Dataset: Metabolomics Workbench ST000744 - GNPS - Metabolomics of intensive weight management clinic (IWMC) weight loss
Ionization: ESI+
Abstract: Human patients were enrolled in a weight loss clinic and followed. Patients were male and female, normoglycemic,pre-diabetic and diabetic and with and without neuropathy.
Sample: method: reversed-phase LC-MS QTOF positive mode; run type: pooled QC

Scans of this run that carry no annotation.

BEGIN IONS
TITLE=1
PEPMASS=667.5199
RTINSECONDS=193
308.2420 1
309.2089 15
323.2259 17
327.2164 1
341.2360 1
383.2439 3
383.2674 1
607.4984 18
665.4274 1
667.5216 100
END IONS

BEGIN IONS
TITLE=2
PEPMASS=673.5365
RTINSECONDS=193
329.2426 100
367.2814 17
389.2620 6
613.5089 6
673.5348 92
END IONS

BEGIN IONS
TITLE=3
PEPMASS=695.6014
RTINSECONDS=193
350.3094 6
351.3073 100
580.5419 35
635.4628 9
678.5315 2
695.6050 40
END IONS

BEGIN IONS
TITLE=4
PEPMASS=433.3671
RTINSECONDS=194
59.0616 2
119.0836 9
120.0875 6
135.0819 6
282.1477 2
332.2406 3
367.2854 6
373.2738 4
373.2923 12
415.3445 5
415.3656 11
416.2130 25
416.2578 10
433.3647 100
END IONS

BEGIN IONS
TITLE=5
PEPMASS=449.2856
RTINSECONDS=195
59.0622 100
104.9896 3
307.2487 4
367.2786 47
389.2604 26
393.0597 3
407.2675 4
414.3214 4
431.3817 3
449.2829 17
END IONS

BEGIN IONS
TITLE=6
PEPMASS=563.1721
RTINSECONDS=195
117.0089 6
285.1656 4
339.2491 5
383.2474 5
443.1654 2
443.2629 2
503.2003 2
503.3388 3
509.4784 3
527.5087 2
533.1585 19
545.4923 15
561.3719 3
563.1724 100
END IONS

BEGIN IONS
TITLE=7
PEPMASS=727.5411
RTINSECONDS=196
309.2122 11
323.2278 8
383.2571 6
443.2682 14
607.4966 15
667.3434 3
667.5167 100
668.4388 2
709.3699 2
727.5417 14
END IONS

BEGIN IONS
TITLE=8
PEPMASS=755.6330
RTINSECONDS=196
59.0650 5
125.0050 16
184.0790 19
219.1762 16
329.2462 51
471.2485 31
635.3860 27
695.4025 37
695.5040 100
695.5336 28
711.5104 90
END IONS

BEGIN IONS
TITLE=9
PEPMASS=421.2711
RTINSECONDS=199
59.0625 4
112.9993 23
169.0255 90
231.0168 5
256.9995 6
339.2050 4
361.1478 7
368.3425 4
386.3315 12
389.2921 3
403.3125 4
403.3599 6
404.3545 7
421.2727 100
END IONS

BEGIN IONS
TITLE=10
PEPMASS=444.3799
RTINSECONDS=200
59.0626 26
185.1182 4
323.2292 4
324.2256 16
363.3623 4
367.3058 3
381.3732 5
384.2350 2
391.3510 3
395.3437 2
409.3694 8
409.3876 3
427.3736 6
444.3795 100
END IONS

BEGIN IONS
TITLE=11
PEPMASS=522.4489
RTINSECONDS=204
132.1361 18
133.0972 4
207.1720 4
237.1783 3
263.2303 8
357.2839 3
377.3510 14
389.3455 4
469.4018 31
487.4069 30
487.4286 6
505.4262 93
505.4656 7
522.4450 100
END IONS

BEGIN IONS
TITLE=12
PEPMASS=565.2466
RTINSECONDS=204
215.1497 3
223.0483 7
241.0635 7
271.2024 3
279.1092 5
335.1836 6
453.1234 8
509.1646 2
509.1863 14
509.2032 4
530.4227 2
547.4773 2
548.3346 5
565.2486 100
END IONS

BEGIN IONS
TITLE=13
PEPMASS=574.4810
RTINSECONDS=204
149.0235 45
173.1342 2
205.0857 37
277.2189 15
279.1589 100
279.2291 10
296.1848 4
455.3633 2
460.3545 2
521.4521 7
539.4431 11
556.4378 9
557.4576 44
574.4744 73
END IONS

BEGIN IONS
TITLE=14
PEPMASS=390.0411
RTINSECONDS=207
83.0821 11
88.1109 55
149.0165 28
163.1469 7
223.2056 100
316.2289 10
349.2375 49
349.2485 22
355.2416 22
355.2868 22
355.3240 55
373.2778 45
373.3133 90
373.3378 22
END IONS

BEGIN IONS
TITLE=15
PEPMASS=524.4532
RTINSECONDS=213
104.1055 7
184.0714 27
341.3048 4
405.3860 7
421.3389 4
471.4004 8
471.4193 33
480.4092 5
489.4290 36
506.3509 12
506.3795 5
506.4183 5
507.4374 69
524.4555 100
END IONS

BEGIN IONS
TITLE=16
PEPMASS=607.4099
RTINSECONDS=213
59.0622 4
165.0897 14
184.0732 1
187.1412 1
309.1920 1
329.2476 2
429.3666 1
547.2180 1
589.4218 2
607.4133 100
END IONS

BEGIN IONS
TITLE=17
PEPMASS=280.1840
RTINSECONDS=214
121.0281 5
122.0313 4
149.0226 99
150.0259 100
205.0849 6
206.0884 17
END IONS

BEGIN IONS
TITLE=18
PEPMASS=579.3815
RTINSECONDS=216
301.1395 100
543.4808 2
561.4828 13
579.3774 25
END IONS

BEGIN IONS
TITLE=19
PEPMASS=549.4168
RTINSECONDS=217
89.0585 4
133.0853 8
177.1106 4
309.1905 3
317.1044 5
385.3669 3
406.2470 5
414.7563 3
489.2429 13
532.2753 5
532.4424 9
540.9012 31
541.4015 8
549.4138 100
END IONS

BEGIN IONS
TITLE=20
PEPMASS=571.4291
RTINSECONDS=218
89.0603 3
133.0849 6
177.1112 4
221.1399 2
265.1636 2
309.1909 2
413.2682 6
436.7733 3
451.3511 2
518.4726 2
554.4825 2
562.9141 26
563.4160 4
571.4282 100
END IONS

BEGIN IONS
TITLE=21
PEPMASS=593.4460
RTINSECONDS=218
89.0585 3
177.1124 4
265.1588 2
277.2136 3
279.2354 2
413.2668 3
533.2414 3
533.3487 3
558.4469 6
575.4844 3
576.4732 9
584.9249 6
591.6116 3
593.4452 100
END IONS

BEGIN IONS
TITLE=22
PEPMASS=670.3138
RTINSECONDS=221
541.1574 8
597.2186 21
653.2814 100
670.3089 24
END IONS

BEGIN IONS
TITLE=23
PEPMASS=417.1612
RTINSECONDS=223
130.0641 3
147.1187 7
174.1508 4
175.0216 4
223.0516 6
229.0016 5
252.9679 3
284.2645 3
335.1201 8
335.1729 8
361.1015 3
382.3539 3
399.3611 7
417.1573 100
END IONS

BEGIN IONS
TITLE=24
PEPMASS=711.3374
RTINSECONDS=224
59.0632 4
266.9791 12
321.2471 3
413.2535 5
413.2854 2
433.3700 5
538.0069 4
583.1074 2
651.0551 2
651.3276 4
651.3649 8
651.4160 3
676.1068 2
711.3411 100
END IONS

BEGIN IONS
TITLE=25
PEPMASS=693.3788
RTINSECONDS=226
59.0620 8
301.1399 37
302.1413 32
302.1602 12
303.1477 16
413.2661 53
414.2715 100
415.2729 87
631.1187 6
633.1663 6
633.3563 3
633.4185 4
633.4664 3
649.2797 3
END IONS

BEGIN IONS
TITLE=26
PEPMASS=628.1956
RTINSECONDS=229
207.0308 6
223.0630 24
241.0732 4
266.9992 19
281.0506 19
297.0823 8
341.0181 17
355.0702 89
371.1015 100
429.0870 18
445.1189 30
593.1579 9
611.1693 7
628.1959 77
END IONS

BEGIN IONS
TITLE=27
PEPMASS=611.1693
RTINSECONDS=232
223.0664 15
266.9994 19
281.0490 10
341.0182 18
355.0700 100
363.1728 13
371.1017 76
429.0944 21
445.1140 18
490.8089 9
491.2657 16
576.4860 8
576.5229 11
594.5140 10
END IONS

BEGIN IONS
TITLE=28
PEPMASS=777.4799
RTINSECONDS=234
179.1043 6
219.1736 25
524.2806 9
592.2646 5
630.3094 10
648.3290 11
648.3531 8
704.3990 13
717.2545 5
717.3628 7
717.4344 6
742.4506 11
759.4920 7
777.4865 100
END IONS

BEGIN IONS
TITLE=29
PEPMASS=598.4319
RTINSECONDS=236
405.3730 100
429.3720 4
447.3916 3
470.3719 4
509.4616 3
527.4840 12
545.3876 16
545.4962 27
563.4989 28
581.4075 9
581.5134 34
598.4365 93
END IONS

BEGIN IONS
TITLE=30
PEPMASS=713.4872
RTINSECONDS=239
163.1116 7
219.1740 17
416.1458 3
435.3506 1
472.2121 9
528.2714 25
530.4587 2
584.3321 3
584.3622 1
640.3849 1
653.3972 1
653.4621 1
669.4606 1
713.4879 100
END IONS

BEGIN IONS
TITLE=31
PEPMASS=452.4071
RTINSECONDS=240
59.0626 5
60.0656 3
119.0863 2
131.0880 3
174.1484 7
239.1464 3
247.2446 3
263.2058 2
305.2555 4
319.2719 2
337.2739 4
399.3618 9
417.3732 100
435.3839 76
END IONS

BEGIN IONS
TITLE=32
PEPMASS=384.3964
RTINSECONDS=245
59.0620 35
88.1143 10
107.0846 11
135.1195 6
158.1026 6
301.1467 18
302.1441 100
324.2365 6
326.3322 6
335.2887 18
366.3107 11
367.3206 22
367.3538 96
384.3946 53
END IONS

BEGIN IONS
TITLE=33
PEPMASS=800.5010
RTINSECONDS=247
59.0628 2
149.0228 4
167.0350 2
184.0728 3
279.1535 1
280.1590 2
391.2873 12
392.2897 17
393.2920 10
410.3248 1
413.2675 2
414.2701 1
782.5703 6
800.4986 100
END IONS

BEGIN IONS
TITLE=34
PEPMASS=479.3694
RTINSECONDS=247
88.1122 100
89.1152 23
151.0731 4
153.0527 10
165.0907 5
251.1628 3
279.1942 5
293.2127 6
307.2275 5
321.2408 5
335.2576 3
391.3176 4
419.3538 31
461.3622 20
END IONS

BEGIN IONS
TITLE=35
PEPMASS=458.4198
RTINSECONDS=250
88.1127 81
147.1138 4
286.1685 6
297.2651 6
315.1782 8
391.3617 8
398.2798 10
398.3029 16
413.3435 7
423.3957 8
441.3144 22
441.3433 13
441.3739 3
458.4214 100
END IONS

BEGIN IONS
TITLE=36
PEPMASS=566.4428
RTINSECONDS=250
88.1098 5
147.1172 3
161.1369 3
219.1726 2
287.2734 3
369.3531 100
415.2885 5
429.3791 3
513.4335 4
522.1484 3
531.4636 4
549.3184 7
549.4489 8
566.4481 58
END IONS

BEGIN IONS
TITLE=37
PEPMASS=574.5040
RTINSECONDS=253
149.0228 55
199.1676 3
205.0861 38
279.1595 100
296.1853 5
339.3264 4
367.3597 2
401.4129 6
419.4243 22
437.4340 55
465.4322 25
521.4499 10
539.4647 23
557.4755 72
END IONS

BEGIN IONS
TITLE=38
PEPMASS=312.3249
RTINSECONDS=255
91.0530 7
149.0233 15
183.0666 1
205.0892 4
221.1152 4
227.0001 2
239.1470 1
277.1422 1
278.1876 2
295.1371 1
295.1928 12
295.2193 3
295.2403 3
312.3259 100
END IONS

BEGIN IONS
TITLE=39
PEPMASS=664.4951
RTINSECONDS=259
59.0633 1
88.0788 1
88.1130 14
149.0199 1
165.0889 1
274.2843 1
551.3358 1
604.4490 2
629.5359 1
646.5486 1
664.4921 100
END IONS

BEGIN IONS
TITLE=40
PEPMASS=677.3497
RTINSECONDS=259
59.0628 6
101.1061 6
184.0694 7
253.2595 3
399.3036 6
579.5413 34
617.1400 5
617.1808 100
617.2846 10
617.3635 3
617.3968 10
617.4366 29
660.3979 4
677.3445 64
END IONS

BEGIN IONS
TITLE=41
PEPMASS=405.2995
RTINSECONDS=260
57.0720 4
57.0789 7
71.0854 9
71.0923 3
85.0999 5
113.1345 7
149.0231 46
261.1418 7
261.1561 3
275.1672 15
293.1715 6
323.2276 9
388.3478 5
405.3029 100
END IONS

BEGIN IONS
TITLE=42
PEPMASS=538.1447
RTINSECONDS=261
190.9981 4
207.0319 45
223.0648 100
225.0396 3
265.0187 4
281.0523 90
297.0849 16
299.0646 20
397.3636 7
503.0927 7
503.1162 3
520.3707 6
521.1177 45
538.1378 68
END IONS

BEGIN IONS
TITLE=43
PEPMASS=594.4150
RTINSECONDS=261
119.0847 26
279.2299 6
427.3021 2
443.3015 6
457.2809 3
457.2987 5
523.4468 4
541.4470 4
541.4719 7
559.4753 11
577.3945 100
577.4820 13
594.4156 74
END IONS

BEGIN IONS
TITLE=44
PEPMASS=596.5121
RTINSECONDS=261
317.1042 3
327.2021 4
445.3188 3
515.4756 3
515.4947 4
525.4613 6
543.4488 3
543.4827 18
561.4124 2
561.4843 36
579.3718 3
579.4078 6
579.4920 58
596.5087 100
END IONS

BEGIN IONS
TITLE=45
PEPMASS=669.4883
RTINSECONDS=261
59.0633 1
391.3156 1
413.2760 1
446.4495 1
486.4247 10
610.4184 15
610.4685 1
667.3304 2
669.4921 100
END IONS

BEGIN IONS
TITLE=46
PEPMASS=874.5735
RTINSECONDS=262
184.0731 2
483.3220 1
484.3465 1
575.5059 11
577.4899 2
577.5301 9
601.5267 13
603.5434 5
814.2997 1
821.4038 1
839.6139 1
856.6135 2
857.7569 3
874.5715 100
END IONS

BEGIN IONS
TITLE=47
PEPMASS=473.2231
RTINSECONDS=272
147.0197 15
147.1162 4
159.0196 2
165.0304 6
210.9916 5
229.0023 6
305.0340 7
361.0976 16
417.1599 100
473.2230 46
END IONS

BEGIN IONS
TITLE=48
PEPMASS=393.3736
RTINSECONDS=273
67.0564 6
109.1008 26
113.1306 4
122.0316 4
149.0227 100
150.0258 96
151.0282 63
167.0341 10
168.0377 12
169.0379 11
267.2699 4
280.1636 9
281.1696 15
393.3707 59
END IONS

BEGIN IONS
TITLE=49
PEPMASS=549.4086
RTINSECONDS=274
133.0985 4
173.1308 4
204.9822 3
283.2029 8
317.1050 4
332.2488 4
377.0973 6
428.3571 5
429.3151 7
469.3481 5
489.2457 25
531.4940 4
532.2858 5
549.4100 100
END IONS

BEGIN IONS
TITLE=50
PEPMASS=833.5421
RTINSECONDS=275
163.1113 2
219.1723 4
361.1043 2
417.1577 87
486.2280 4
491.4657 2
592.2649 11
648.3280 7
704.3758 4
704.4059 3
815.5755 4
833.5403 100
END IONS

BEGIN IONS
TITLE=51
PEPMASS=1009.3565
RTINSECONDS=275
479.0845 1
481.0813 1
621.3251 1
622.2980 1
639.3589 1
645.1052 1
896.2034 1
896.2438 1
897.2318 22
953.2932 11
1006.1470 1
1009.3566 100
END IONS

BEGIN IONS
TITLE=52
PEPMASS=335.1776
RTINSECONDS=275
145.0994 3
159.0791 3
197.1316 3
213.1620 5
215.1400 7
223.0535 7
243.1746 11
256.9604 4
271.2038 25
277.1370 3
279.1121 20
281.1324 9
283.1467 5
335.1806 100
END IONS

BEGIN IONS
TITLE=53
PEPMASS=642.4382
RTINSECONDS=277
105.0696 3
119.0845 13
239.2369 6
367.2874 3
385.2929 20
487.3457 13
505.3506 35
512.1968 5
513.1967 7
568.2531 3
569.2522 5
625.3166 44
625.4058 100
642.4332 73
END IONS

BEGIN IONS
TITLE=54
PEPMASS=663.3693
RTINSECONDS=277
184.0728 22
185.0742 7
186.0780 3
509.1878 3
551.3438 3
565.2436 4
566.2507 4
603.3840 8
605.3218 3
621.3043 21
621.3320 6
622.3208 21
643.2825 11
663.3686 100
END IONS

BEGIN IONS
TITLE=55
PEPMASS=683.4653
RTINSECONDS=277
336.1810 2
454.1234 3
455.1304 3
509.1841 3
510.1889 10
511.1878 17
566.2476 6
567.2479 16
621.3075 3
622.3132 16
623.3168 100
643.2903 2
683.4620 30
END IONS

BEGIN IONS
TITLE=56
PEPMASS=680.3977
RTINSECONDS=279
59.0628 38
60.0649 4
271.2039 3
279.1139 3
335.1774 4
453.1233 5
509.1857 21
565.2485 17
621.3121 100
622.3152 8
678.1990 5
END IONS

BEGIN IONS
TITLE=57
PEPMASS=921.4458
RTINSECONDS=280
301.1405 18
643.2938 100
921.4451 74
END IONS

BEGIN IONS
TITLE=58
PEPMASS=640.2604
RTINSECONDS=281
223.0517 3
279.1155 3
280.1183 4
336.1814 5
337.1841 4
454.1272 6
455.1290 7
509.1866 3
510.1889 17
511.1915 25
566.2518 10
567.2548 29
622.3145 9
623.3163 100
END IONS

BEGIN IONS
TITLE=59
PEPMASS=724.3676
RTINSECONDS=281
102.1282 22
103.0869 2
103.1312 7
104.0712 3
184.0728 5
510.1823 3
511.1863 4
566.2489 3
567.2542 4
621.3077 13
622.3138 30
623.3146 100
683.2326 23
724.3592 13
END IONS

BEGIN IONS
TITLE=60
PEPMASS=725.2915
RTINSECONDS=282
102.1278 3
184.0737 2
622.3107 4
623.3145 7
624.3195 14
643.2913 100
684.2355 8
725.2906 56
END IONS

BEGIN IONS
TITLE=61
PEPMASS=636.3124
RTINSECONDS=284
184.0718 4
281.1089 5
295.1085 5
337.1452 4
509.1845 17
509.2104 7
526.4714 7
565.2299 5
619.2960 100
619.4110 6
621.2583 7
621.3055 42
621.3353 12
636.3211 12
END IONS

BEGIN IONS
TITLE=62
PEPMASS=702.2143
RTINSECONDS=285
223.0635 14
266.9995 9
281.0515 17
297.0821 11
341.0192 25
355.0707 54
371.1014 60
429.0895 42
445.1208 45
519.1401 4
643.2911 4
644.2956 8
667.1772 16
702.2149 100
END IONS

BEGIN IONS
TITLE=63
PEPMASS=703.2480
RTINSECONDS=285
223.0639 16
281.0517 15
341.0168 25
342.0192 21
355.0701 52
356.0710 58
371.1012 54
372.1032 62
429.0876 28
430.0897 54
445.1195 29
446.1221 56
643.2928 100
668.1799 27
END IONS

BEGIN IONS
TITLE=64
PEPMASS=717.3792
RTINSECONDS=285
97.0769 23
124.9948 1
184.0729 12
468.3902 1
537.5212 1
616.1870 1
622.3336 1
643.2810 1
658.4529 1
659.2567 2
682.5385 1
699.5779 3
715.1091 2
717.3816 100
END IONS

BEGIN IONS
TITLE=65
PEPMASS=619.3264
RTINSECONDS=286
265.1035 22
339.2467 100
509.1967 92
END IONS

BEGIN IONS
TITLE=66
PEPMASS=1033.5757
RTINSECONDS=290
413.2645 44
643.2902 62
1033.5732 100
END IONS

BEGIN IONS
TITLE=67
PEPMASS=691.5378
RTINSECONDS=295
184.0731 4
301.1420 31
413.2667 100
691.5422 17
END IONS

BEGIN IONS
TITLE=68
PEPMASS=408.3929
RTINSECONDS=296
71.0859 4
113.1337 3
149.0228 100
167.0336 15
261.1480 4
279.1600 10
391.2851 64
408.3918 5
END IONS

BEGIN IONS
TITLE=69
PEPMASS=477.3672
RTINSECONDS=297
59.0623 33
223.0534 2
281.0474 1
335.1857 2
399.3675 2
417.1608 2
445.3629 3
477.3724 100
END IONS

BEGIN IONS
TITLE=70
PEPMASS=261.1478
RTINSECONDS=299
82.9995 10
98.9766 100
99.9777 9
139.9952 30
141.0040 9
141.0392 9
158.9935 23
159.0311 41
159.0363 9
159.9989 5
160.0114 14
160.0301 9
244.1196 46
END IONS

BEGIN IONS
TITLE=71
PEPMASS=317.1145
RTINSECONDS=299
128.9529 4
256.9641 11
257.2567 7
258.2442 2
282.2116 1
299.1851 1
300.2969 3
317.1131 100
END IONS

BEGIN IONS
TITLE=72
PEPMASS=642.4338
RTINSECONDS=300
105.0689 9
119.0854 4
385.2952 5
505.3616 4
601.4399 7
601.4595 3
607.4854 10
625.3179 4
625.4152 100
625.4570 3
625.4891 3
642.4346 67
END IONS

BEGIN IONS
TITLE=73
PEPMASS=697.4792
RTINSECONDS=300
474.4692 2
492.4737 3
514.4553 58
638.4529 100
END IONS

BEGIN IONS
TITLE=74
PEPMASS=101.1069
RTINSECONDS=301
59.0631 64
60.0466 26
60.0817 6
83.0022 2
83.0856 2
84.0900 4
101.1090 100
END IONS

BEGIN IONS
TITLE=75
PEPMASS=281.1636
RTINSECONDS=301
121.0281 5
122.0310 3
149.0220 48
150.0262 79
151.0276 100
205.0831 3
206.0883 7
207.0911 17
281.1645 24
END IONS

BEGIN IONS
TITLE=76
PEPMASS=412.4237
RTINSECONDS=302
59.0637 76
100.1121 16
123.1222 6
151.1440 7
153.0823 10
297.2691 7
301.1416 28
354.2818 5
363.3263 16
377.3273 5
377.3972 11
395.3489 11
395.3868 100
395.4076 33
END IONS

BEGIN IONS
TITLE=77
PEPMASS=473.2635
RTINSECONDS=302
59.0632 18
83.0590 1
147.0172 5
147.1200 4
165.0318 5
301.1588 1
305.0351 6
361.1954 2
413.2692 43
417.1477 5
417.1665 35
417.2116 1
473.2649 100
END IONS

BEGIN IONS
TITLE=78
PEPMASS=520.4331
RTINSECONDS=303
88.1133 42
102.1270 12
129.0568 3
239.2288 12
240.2406 3
242.1180 1
377.0888 5
503.2958 31
503.3271 16
520.4364 100
END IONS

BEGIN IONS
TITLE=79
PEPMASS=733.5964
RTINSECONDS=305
184.0735 25
675.5453 100
733.5983 20
END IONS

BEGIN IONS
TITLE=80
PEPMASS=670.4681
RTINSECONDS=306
119.0856 14
221.2166 2
239.2384 14
281.1438 4
385.2934 35
501.3540 29
501.3771 6
519.3616 66
533.5295 2
635.5034 6
653.4374 61
653.4669 53
653.5749 5
670.4661 100
END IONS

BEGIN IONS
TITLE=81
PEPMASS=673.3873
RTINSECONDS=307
59.0662 6
88.1092 8
184.0746 100
522.3832 56
655.5068 21
655.5519 63
656.4792 52
673.3802 48
END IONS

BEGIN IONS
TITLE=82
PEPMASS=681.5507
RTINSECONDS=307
468.4807 2
474.4663 1
498.4853 11
509.1931 3
583.2676 1
621.3101 12
622.4753 23
639.3176 1
664.4551 2
679.3972 1
681.5502 100
END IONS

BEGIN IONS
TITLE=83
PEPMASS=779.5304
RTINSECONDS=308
184.0731 3
392.2911 2
514.4542 9
616.4188 2
638.4564 16
697.5185 82
719.2842 2
721.5884 2
779.5237 100
END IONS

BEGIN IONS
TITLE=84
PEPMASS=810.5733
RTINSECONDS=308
184.0728 18
750.4512 2
750.4764 6
752.5208 100
792.5798 4
793.5391 4
END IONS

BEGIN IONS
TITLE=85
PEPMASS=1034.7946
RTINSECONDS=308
514.4604 7
638.4507 17
639.4609 4
644.3108 5
697.5213 100
698.5300 16
1034.7921 50
END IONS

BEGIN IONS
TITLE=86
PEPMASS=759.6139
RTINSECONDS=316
184.0726 22
701.5595 100
759.6107 22
END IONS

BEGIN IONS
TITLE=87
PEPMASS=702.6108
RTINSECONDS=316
86.0973 2
124.9998 5
184.0729 100
185.0760 39
684.5532 11
700.3208 6
END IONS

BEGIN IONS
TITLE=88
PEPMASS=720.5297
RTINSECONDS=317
184.0731 4
185.0776 1
280.2627 1
346.0108 1
461.7859 1
500.4846 5
518.4953 7
621.3625 1
654.4119 1
680.4680 1
681.4502 1
691.0100 5
718.2468 1
720.5354 100
END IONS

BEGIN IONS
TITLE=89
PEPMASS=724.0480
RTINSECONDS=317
146.9825 3
519.4991 2
540.4767 67
541.4794 63
664.4696 83
665.4734 100
722.2264 2
724.0436 12
END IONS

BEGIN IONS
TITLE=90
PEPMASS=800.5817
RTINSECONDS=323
184.0726 11
595.4727 9
617.4523 100
741.4459 98
END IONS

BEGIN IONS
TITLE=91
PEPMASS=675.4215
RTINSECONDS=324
184.0725 17
617.1606 1
673.2988 1
675.4239 100
END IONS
